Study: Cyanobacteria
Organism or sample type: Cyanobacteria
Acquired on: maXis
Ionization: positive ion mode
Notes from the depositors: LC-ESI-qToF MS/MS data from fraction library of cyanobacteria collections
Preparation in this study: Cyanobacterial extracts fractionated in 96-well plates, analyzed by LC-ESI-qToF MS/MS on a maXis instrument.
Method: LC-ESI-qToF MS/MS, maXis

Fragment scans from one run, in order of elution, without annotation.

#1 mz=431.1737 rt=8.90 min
111.1206 17
156.0864 19
156.1386 20
158.9625 17
161.0221 19
174.0228 15
179.0777 16
187.0679 15
201.1230 18
226.9488 100
226.9826 17
255.1871 14
270.1030 17
272.0162 16
313.2130 16
318.1163 15
322.8289 16
343.1820 14
362.1932 18
387.2570 15
387.7505 17
394.0528 18
415.2449 25
416.2592 18
428.7166 16
429.2372 54
429.3228 65
431.1714 26

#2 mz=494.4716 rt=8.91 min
125.0925 66
156.0740 49
165.9885 49
185.0946 44
186.1030 51
189.1036 52
203.1003 56
212.0151 54
224.1437 50
227.1146 45
242.2815 100
243.2824 45
282.1944 45
307.1051 45
347.2487 48
356.9102 62
358.1375 45
358.9928 56
408.1916 50
427.2019 48
433.2771 99
434.2754 56
455.3071 88
456.3139 51
463.3841 46
464.9016 57
467.2513 50
491.3127 48

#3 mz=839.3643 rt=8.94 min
226.9483 7
289.1891 4
413.2637 5
431.2515 100
432.2553 32
433.2675 59
434.2731 7
566.8749 4
803.3047 4
837.4293 5

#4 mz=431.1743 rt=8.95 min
101.0023 31
107.0824 37
111.1142 31
124.1195 41
131.0799 31
137.0592 38
142.9961 30
153.0543 37
158.9643 58
177.1125 34
179.0707 34
204.1052 38
215.1117 35
224.1166 38
225.1276 30
226.9516 100
296.9387 31
312.1817 30
325.2068 33
343.2333 34
389.2523 37
394.1235 32
415.2533 51
417.3068 36
428.3523 31
429.2379 80
429.3076 89
431.1794 73

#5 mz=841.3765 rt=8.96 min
158.9662 7
226.9505 13
268.1214 7
285.1735 8
293.1143 8
297.1092 19
300.9708 8
322.0746 9
417.2723 29
418.2696 17
419.2831 9
421.2957 8
430.1677 7
431.2529 65
432.2558 13
433.2692 100
434.2678 27
435.3018 9
435.9232 8
445.1822 7
447.2463 16
447.9236 10
448.2515 12
634.8735 10
669.3670 8
771.4734 12
837.5831 9
839.5439 11

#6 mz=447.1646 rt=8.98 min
141.0589 4
167.8961 5
173.8600 5
199.0369 4
239.0684 19
240.0674 7
269.1153 7
279.0991 16
295.1254 9
297.1093 100
298.1111 17
310.1217 7
359.1546 5
379.1978 4
419.2474 10
427.2122 5
432.2723 7
445.2212 7
445.2646 6

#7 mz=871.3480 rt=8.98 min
226.0572 9
227.0656 7
239.0651 11
250.9171 7
277.0844 32
277.2094 6
279.0947 8
296.0971 8
297.1083 49
298.1143 13
299.1122 6
359.1613 8
388.0366 6
389.2683 6
419.1953 7
419.2548 7
430.2093 8
443.2251 9
444.2328 9
445.2366 8
447.2515 100
448.2551 32
449.2433 17
450.2573 7
466.5332 6
627.0421 6
633.3208 7
853.6080 7

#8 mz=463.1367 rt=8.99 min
45.0522 86
127.0406 89
134.9999 80
158.9608 77
163.1500 58
242.2773 55
243.9283 78
253.0808 77
284.7135 58
308.1171 64
317.1162 69
327.2232 64
328.2354 69
384.2478 58
403.2258 77
423.8852 66
428.1894 55
437.0834 83
445.2245 75
446.2705 75
447.2295 70
456.8580 58
457.2153 77
460.2795 59
461.2349 53
461.3047 100

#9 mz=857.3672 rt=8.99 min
158.9624 14
226.9520 15
237.1271 10
242.0920 9
253.1219 10
254.1360 10
283.1545 10
294.9433 9
298.9137 9
301.2265 9
351.2274 11
359.1633 10
425.1438 9
429.2237 9
431.1591 9
431.2515 100
432.2579 35
433.2681 98
434.2737 70
435.2789 17
444.2007 9
447.2532 10
449.2937 10
543.3188 9
562.9117 14
565.1138 9
599.2308 12
810.4504 9

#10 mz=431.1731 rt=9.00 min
123.1153 30
137.0658 32
139.0385 28
142.0864 32
153.0757 39
158.9558 32
163.0687 28
174.0727 43
175.0717 34
177.1101 57
217.0980 31
221.0060 27
226.9483 100
227.9610 34
228.9505 30
229.1281 30
239.0583 26
251.1000 31
277.0935 26
279.2207 28
321.1329 27
349.2539 28
362.9168 38
372.6818 32
416.2632 28
429.2393 41
429.3089 36
429.3473 28

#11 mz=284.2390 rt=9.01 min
222.1522 69
237.2313 61
245.1045 69
247.2524 87
265.2492 100
268.2651 55
282.1710 54
282.2111 49

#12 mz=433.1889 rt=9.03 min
226.9492 4
431.2535 100

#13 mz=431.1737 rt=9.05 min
90.9739 59
151.0759 26
151.1468 22
158.9599 44
173.0006 28
177.0836 21
199.0699 22
217.1948 20
225.0174 22
226.0662 26
226.9494 100
227.9580 22
235.1244 28
301.1333 22
320.8655 22
341.8048 22
350.9143 20
351.3990 26
352.2762 22
362.2803 27
367.1633 20
374.2632 22
413.2888 21
428.2224 26
428.2525 26
429.1741 34
429.2373 56
429.3000 34

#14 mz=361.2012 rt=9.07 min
102.0933 33
110.1099 36
111.0767 25
117.0649 30
133.1017 29
137.1307 26
149.0335 28
158.9624 80
191.1422 25
199.0769 33
207.0584 29
212.1080 30
224.9161 33
226.9529 100
245.1950 25
251.0529 24
257.9761 27
267.2640 27
268.3011 35
293.3533 24
300.8746 28
305.2434 39
324.2106 26
333.1858 24
358.2734 32
359.1327 55
359.1692 32
359.2018 26

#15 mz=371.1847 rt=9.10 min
133.0855 57
161.0675 52
173.8652 52
181.0776 66
193.2025 82
207.0782 58
226.0991 54
230.7513 57
241.1857 52
245.0514 61
273.1608 100
287.2607 52
301.2057 61
301.3266 58
327.2145 72
328.8159 57
328.9639 57
331.2023 54
351.2726 51
367.7238 52
368.4187 54
369.1637 52
369.2285 49
369.2596 78
369.2971 48
369.4241 49

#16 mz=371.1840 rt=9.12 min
121.0705 52
125.0368 61
132.1025 75
132.8789 49
184.8536 59
195.0961 50
207.0695 47
220.9289 47
221.9890 61
245.0576 57
247.1646 42
254.8723 57
289.2572 50
294.9192 47
301.2080 42
309.1516 66
315.8842 42
317.2082 51
333.2180 43
334.0103 59
335.2515 45
340.0998 51
349.8414 50
351.3205 45
367.0029 47
369.0910 52
369.2309 100
369.4198 47

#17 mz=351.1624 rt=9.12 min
107.0465 15
113.0572 28
115.0391 14
115.0732 19
141.1439 16
143.0662 34
144.0713 13
149.0260 19
150.0284 12
158.9708 16
189.0898 19
191.1832 15
226.9435 12
239.1905 15
275.2482 13
285.2158 11
300.2292 18
303.2287 51
304.2357 14
307.2444 13
318.3645 17
331.8790 12
349.1821 100
349.2773 19
351.1676 16

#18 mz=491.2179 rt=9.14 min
165.0923 37
167.0437 50
175.0215 46
185.1297 50
207.1469 51
209.1247 41
216.9162 38
217.1976 48
233.0966 40
249.1519 41
287.9592 41
291.1554 41
321.1541 38
325.6735 36
402.2313 51
413.2521 49
415.8611 72
423.3395 100
424.3460 41
425.1970 36
425.3488 36
431.2926 67
432.2917 37
452.2422 46
488.8262 38
489.2964 82
489.3567 44
489.5190 40

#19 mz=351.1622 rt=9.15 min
113.0587 6
121.0596 7
125.0636 7
126.9644 7
144.0666 6
173.0870 7
191.1791 7
193.1044 7
197.1360 6
216.9310 10
226.9437 6
236.9342 6
240.2659 7
248.1637 6
275.2480 8
281.8993 9
283.1847 6
289.0511 6
305.2424 7
321.9250 7
322.7288 7
329.2492 8
340.7426 9
344.7468 6
347.0931 8
348.7292 6
349.1813 100
349.2686 11

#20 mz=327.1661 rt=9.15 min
105.0687 42
107.0846 43
117.0707 30
121.1027 60
128.0609 39
129.0659 54
131.0851 37
144.0881 36
145.0984 39
157.1014 48
161.1329 38
169.1010 39
171.1174 57
173.1316 55
181.1077 36
185.1289 61
187.1450 39
199.1106 31
199.1453 62
209.1294 33
213.1232 47
213.1604 36
223.1528 35
241.1550 35
241.1876 31
255.2171 42
265.1949 83
283.2046 100

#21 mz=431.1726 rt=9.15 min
123.9291 48
137.0560 35
158.9650 39
178.9792 35
195.9588 46
212.0425 70
219.9601 36
220.0043 39
226.0591 57
226.9485 100
243.0435 45
266.0925 44
267.1094 45
275.1527 45
283.0474 39
297.1790 39
304.2282 35
312.3070 47
320.8691 41
341.2239 55
346.1817 42
351.2307 38
351.2686 45
361.2585 36
375.9232 41
400.2826 46
415.2287 36
429.1682 40

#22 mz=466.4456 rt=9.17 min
107.0824 39
133.0602 49
158.9582 51
186.8854 49
231.1383 44
242.2798 87
243.2899 100
244.1271 56
265.9592 49
271.3338 60
283.1643 50
329.8377 54
339.1464 51
351.9286 46
357.2303 48
393.2827 61
397.2654 36
397.3060 66
416.8802 40
422.2397 44
427.7364 44
430.0786 49
433.2437 43
451.3709 46
463.7831 49

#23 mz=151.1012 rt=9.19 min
91.9520 9
98.9551 10
105.9468 8
106.0615 10
107.0783 16
120.0800 48
123.0688 11
132.0819 12
134.0963 39
135.1038 100
136.1047 16
149.0235 9

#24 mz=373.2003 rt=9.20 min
157.0968 38
193.1051 55
196.0778 47
219.1396 44
264.1443 37
280.0915 36
282.2769 47
292.2319 48
304.8729 48
305.1521 44
306.2538 45
329.2408 37
329.9344 62
361.8587 55
370.2600 36
370.3295 37
371.1680 35
371.2107 42
371.2522 100
371.2912 52

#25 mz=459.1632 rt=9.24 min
127.0497 15
225.0593 14
246.1571 16
246.2336 18
249.0863 20
259.2411 12
275.0683 23
275.0985 14
290.0850 17
291.0993 26
381.2895 14
393.2066 21
396.3004 23
397.2968 20
407.2436 15
412.2315 33
413.2102 82
414.2072 13
415.2683 17
417.2793 24
427.2216 100
428.2253 41
429.2411 95
430.2467 40
431.2518 13
456.2799 23
457.2130 20
457.2782 28

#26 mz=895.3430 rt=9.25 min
126.0603 9
211.0747 9
227.9581 8
275.1102 16
307.0739 8
374.1162 8
413.2177 23
413.3457 9
416.2351 9
427.2209 37
428.2286 18
429.2377 60
430.2343 18
445.2237 10
455.2793 9
456.2816 11
457.2841 8
459.2477 100
460.2529 53
461.2578 22
466.5346 8
715.8309 9
795.0380 8
813.4391 8
829.4756 8
833.2162 8
888.7807 9
892.5097 11

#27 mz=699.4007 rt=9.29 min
119.0819 57
121.1049 38
137.0583 71
163.1092 38
177.0853 46
189.0897 71
191.1024 52
191.1804 41
210.1099 38
217.1189 58
219.1313 51
226.9498 54
241.0681 36
285.2608 40
299.2081 44
303.1494 39
311.2945 52
351.3241 42
355.3431 37
369.2399 42
423.3269 45
424.9055 46
430.9174 100
507.4176 54
508.4272 48
697.3723 36
697.5020 66
699.4028 37

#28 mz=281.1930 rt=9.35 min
97.0620 9
107.0810 11
108.0957 12
111.0827 19
119.0862 14
121.1036 10
123.0799 9
133.1082 9
137.1312 10
139.1079 16
143.1076 9
147.1169 10
151.1449 22
152.1463 10
158.8853 11
161.1300 32
165.1317 10
168.0892 10
179.1417 10
185.1520 9
186.1543 11
193.1882 12
199.1674 10
213.0126 10
217.1935 100
235.2021 80
236.2020 10
264.2484 12

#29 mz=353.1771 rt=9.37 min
135.0390 71
137.0978 51
170.0738 51
193.0558 54
208.1015 66
218.1692 63
226.9464 68
295.2882 66
309.1235 68
311.2085 62
312.2203 51
342.2165 100
351.1926 68
351.2221 56
353.1808 75

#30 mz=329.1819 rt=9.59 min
91.0554 62
107.0885 67
109.0972 55
111.0785 78
115.0731 58
123.1158 66
133.0960 93
147.1130 68
173.1325 55
175.1477 75
183.0883 78
185.1403 59
187.1477 100
199.1185 59
231.1259 54
241.1977 76
248.8816 57
256.2143 64
267.2097 68
268.2124 57
269.2399 54
285.2135 96
286.8018 66
287.3176 89
288.0837 66
307.9030 57
327.2252 88
327.3846 83

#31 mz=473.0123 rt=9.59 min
116.0537 20
162.0384 6
172.1147 37
200.9562 4
265.9697 4
268.0169 4
270.0314 5
271.0025 4
285.0153 6
299.9978 4
318.7903 5
340.0077 5
347.0627 5
353.0377 5
362.9047 5
363.3294 6
381.1875 4
395.1628 5
398.1865 6
409.1964 5
416.2502 4
433.1355 4
446.7827 4
459.2932 4
470.2932 6
471.1006 100
471.1775 5
471.2202 5

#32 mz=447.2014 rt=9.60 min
128.9539 67
226.9522 53
245.1227 48
247.0204 52
283.2544 64
292.1405 59
311.9283 62
318.1831 77
323.0499 49
326.2371 79
355.9561 74
359.3164 59
391.3196 58
403.2770 59
442.8799 49
445.2638 100
445.3153 56
445.3615 37
445.4127 36

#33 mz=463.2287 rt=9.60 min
158.9598 35
175.0345 32
191.1445 26
200.0799 33
212.2320 35
239.1471 36
242.2776 25
256.9569 24
291.1720 25
293.0901 24
307.2370 39
326.7332 41
329.2473 27
371.2765 37
377.2082 23
394.2101 24
399.2415 19
417.2765 100
417.8350 24
418.3069 35
420.2993 24
432.2975 24
460.3246 51
461.2480 30
461.3445 19

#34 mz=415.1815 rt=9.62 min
157.0650 43
160.1221 49
172.1172 30
173.0688 33
187.0598 32
205.1445 32
214.9808 33
223.0757 35
226.9588 37
231.0993 36
243.1336 29
255.2318 32
280.8892 31
315.1212 35
329.1519 27
330.0912 27
343.1418 33
369.1756 27
371.1715 35
373.1893 31
375.0482 36
412.3592 27
413.1880 58
413.2667 100

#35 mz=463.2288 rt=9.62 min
119.0496 85
147.1206 57
150.1310 63
164.0129 51
166.1655 62
171.1137 48
172.9484 65
179.1391 85
215.0946 43
226.9548 100
231.1658 55
239.1447 44
240.1488 52
242.2874 77
259.9614 43
265.2365 48
277.2593 43
312.1471 49
359.2419 43
377.1860 48
389.2255 54
403.2493 49
429.2321 48
432.2592 45
435.2761 51
449.2014 51
460.2559 51
461.3282 87

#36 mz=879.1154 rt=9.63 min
172.1144 19
226.9479 11
286.0331 6
311.2408 4
471.1034 100
472.1054 29
473.1016 43
474.1062 4
475.0961 5
531.2264 4
577.8704 4
875.5292 10
877.4924 5

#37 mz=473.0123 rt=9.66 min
116.0554 9
150.9513 5
172.1134 26
173.1191 5
201.9537 4
223.1062 4
231.0600 5
268.0220 6
268.9632 4
270.0166 7
270.9784 5
286.0324 5
288.0351 8
337.1357 4
388.8566 4
413.2064 5
427.2159 5
460.2672 5
470.2938 5
471.1043 100
471.2561 4
471.3294 6

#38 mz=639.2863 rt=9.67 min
127.0363 73
158.9635 62
177.1129 77
185.1110 98
226.9512 75
232.9725 75
241.2015 66
258.1615 98
297.0695 98
306.8927 73
309.1276 98
312.3023 89
321.1011 64
377.1397 98
389.2334 66
421.1658 100
429.2734 86
461.3607 70
466.5337 62
505.3311 64
513.9241 66
557.2990 62
569.3101 75
570.3295 70
601.2789 79
636.8868 66
637.3699 45
637.4842 62

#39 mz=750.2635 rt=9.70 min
158.9657 12
279.1406 7
284.1763 9
294.9293 7
305.2247 7
311.3069 10
316.1104 8
331.1905 11
338.2161 8
365.1297 7
389.1187 7
485.2796 7
515.2185 8
539.2491 8
557.8711 9
560.3977 7
656.3192 7
662.8296 8
672.8566 9
685.3102 8
693.3267 13
695.3525 9
707.3953 7
709.3806 100
710.3832 31
711.3782 51
712.3723 14
748.5344 11

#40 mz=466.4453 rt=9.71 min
107.0824 30
123.1151 23
131.0852 24
172.1169 47
175.0399 39
187.0405 30
187.0704 22
216.9923 24
217.0773 27
226.9489 24
250.1138 26
268.2974 24
286.0377 23
309.1795 25
329.0720 25
330.1738 25
331.0892 24
339.1756 25
373.2078 27
399.2914 23
422.3541 23
432.2943 65
433.2969 37
446.2281 29
463.2762 100
463.7650 40
463.8249 30
464.3024 31

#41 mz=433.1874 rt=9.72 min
123.1129 5
149.0210 8
151.1173 10
154.9671 8
158.9639 21
160.9715 7
161.0201 8
165.0105 7
173.0135 5
191.1171 8
203.1030 6
208.9779 5
221.1862 8
226.9492 50
244.8364 6
294.9362 6
301.1745 8
312.2942 10
314.1536 6
320.8545 6
337.1741 6
338.1833 7
362.9286 6
375.2672 6
391.2018 6
431.1793 8
431.2525 100
431.3876 6

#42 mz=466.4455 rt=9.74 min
121.0640 31
129.9820 36
135.0000 32
175.0165 32
175.0359 62
177.0360 39
198.0646 31
204.0174 35
214.2461 31
226.9528 54
227.1087 34
241.9065 36
242.2904 37
243.1273 32
243.3011 36
265.9563 30
313.1110 33
329.2421 32
330.1273 38
371.1662 33
385.3097 38
386.2437 39
397.7350 32
413.2364 31
421.2554 33
432.2902 45
463.2896 100
463.7842 56

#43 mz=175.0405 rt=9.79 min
117.0695 52
119.0868 50
120.0769 47
131.0418 48
132.0555 55
146.0996 40
147.0787 100
158.0696 40
158.1146 69
159.1020 35
159.1195 58
160.0491 39
173.0794 53
173.1348 37

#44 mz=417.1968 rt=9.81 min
63.8985 22
137.0603 22
158.0295 20
159.1220 21
172.1177 24
173.1373 21
177.0737 20
178.0919 20
184.8923 24
189.1590 22
197.0579 100
199.0719 26
211.0725 31
215.1798 20
226.1329 21
251.9403 23
271.0466 20
272.1747 40
283.9899 20
311.3294 24
348.2259 23
352.1654 20
358.2480 22
368.7600 24
401.2452 27
415.1852 30
415.2568 38
415.2858 51

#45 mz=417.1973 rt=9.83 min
115.0734 26
149.0247 38
197.0540 96
211.0723 100
279.1368 34
415.1905 29

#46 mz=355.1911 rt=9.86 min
115.0757 58
119.0932 70
134.0908 46
145.1005 67
150.0947 58
163.0005 60
173.1476 59
183.1295 53
187.1554 65
197.1252 57
217.0751 51
227.1766 100
243.1495 46
277.2167 53
282.1048 55
285.1375 46
287.0525 46
287.1671 55
288.9198 49
293.2251 46
295.2486 53
311.2307 54
313.2993 72
322.2685 47
331.3095 52
335.1614 61
350.4047 48
353.1732 48

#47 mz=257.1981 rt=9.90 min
103.0734 10
131.1056 5
145.1206 7
149.1287 7
211.2095 4
229.2157 100
230.2194 19
247.2256 19

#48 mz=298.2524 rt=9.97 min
137.1355 64
177.1077 64
184.8867 57
229.2098 66
257.2495 100
258.2498 88
258.2800 74
263.1603 84
283.1760 61
296.1582 90

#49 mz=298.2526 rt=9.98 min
111.1124 49
161.0198 64
162.9064 57
184.8892 100
225.8811 53
227.9613 62
251.1918 62
273.1401 54

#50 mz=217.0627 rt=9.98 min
133.0972 64
180.0058 100
187.9864 66
215.1261 70

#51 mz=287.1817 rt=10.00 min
96.0826 40
105.0660 40
117.0670 39
127.1506 42
128.0609 46
133.0993 63
136.1096 37
143.0891 39
144.1192 38
146.1018 37
147.1133 37
150.1309 40
158.1241 40
173.1317 40
189.0188 36
198.9701 41
203.1798 48
215.1810 50
217.0571 41
217.1919 45
220.9284 100
227.1734 41
237.2283 38
243.2129 36
269.2224 98
271.2227 40
285.2781 67
285.3049 79
